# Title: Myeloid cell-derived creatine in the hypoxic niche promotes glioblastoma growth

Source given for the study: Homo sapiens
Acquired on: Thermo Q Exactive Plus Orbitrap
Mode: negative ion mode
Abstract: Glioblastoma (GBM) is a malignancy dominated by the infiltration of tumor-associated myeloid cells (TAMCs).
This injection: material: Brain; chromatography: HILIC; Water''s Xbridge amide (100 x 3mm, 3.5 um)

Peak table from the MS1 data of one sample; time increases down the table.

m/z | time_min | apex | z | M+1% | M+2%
172.958 | 11.02 | 7.2e5 | - | - | -
304.003 | 11.02 | 7.1e5 | - | - | -
147.043 | 11.02 | 5.6e5 | - | - | -
221.999 | 11.05 | 1.4e6 | - | - | -
215.017 | 11.05 | 9.8e5 | - | - | -
333.992 | 11.05 | 7.0e5 | - | - | -
154.012 | 11.08 | 2.7e6 | - | - | -
251.989 | 11.08 | 1.5e6 | - | - | -
72.993 | 11.08 | 1.4e6 | - | - | -
288.034 | 11.08 | 1.3e6 | - | - | -
413.017 | 11.08 | 1.1e6 | - | - | -
149.047 | 11.08 | 3.3e5 | - | - | -
200.018 | 11.11 | 2.1e6 | - | - | -
464.051 | 11.11 | 1.4e6 | - | - | -
131.870 | 11.11 | 9.4e5 | - | - | -
486.033 | 11.11 | 7.2e5 | - | - | -
132.043 | 11.11 | 5.2e5 | - | - | -
641.054 | 11.11 | 5.1e5 | - | - | -
132.071 | 11.14 | 2.1e6 | - | - | -
132.024 | 11.14 | 1.9e6 | - | - | -
131.988 | 11.14 | 1.8e6 | - | - | -
325.006 | 11.14 | 1.2e6 | - | - | -
189.989 | 11.14 | 1.0e6 | - | - | -
619.073 | 11.14 | 6.9e5 | - | - | -
597.089 | 11.14 | 5.3e5 | - | - | -
480.025 | 11.14 | 4.3e5 | - | - | -
193.035 | 11.14 | 3.1e5 | - | - | -
177.040 | 11.14 | 3.1e5 | - | - | -
176.056 | 11.14 | 2.9e5 | - | - | -
264.072 | 11.14 | 2.4e5 | - | - | -
133.027 | 11.18 | 2.5e6 | - | - | -
265.068 | 11.18 | 1.6e6 | - | - | -
230.007 | 11.18 | 1.4e6 | - | - | -
458.043 | 11.18 | 1.0e6 | - | - | -
132.038 | 11.18 | 1.0e6 | - | - | -
345.142 | 11.18 | 9.7e5 | - | - | -
346.988 | 11.18 | 6.8e5 | - | - | -
321.080 | 11.18 | 3.1e5 | - | - | -
192.051 | 11.18 | 2.8e5 | - | - | -
303.023 | 11.21 | 3.2e6 | 1 | 12 | -
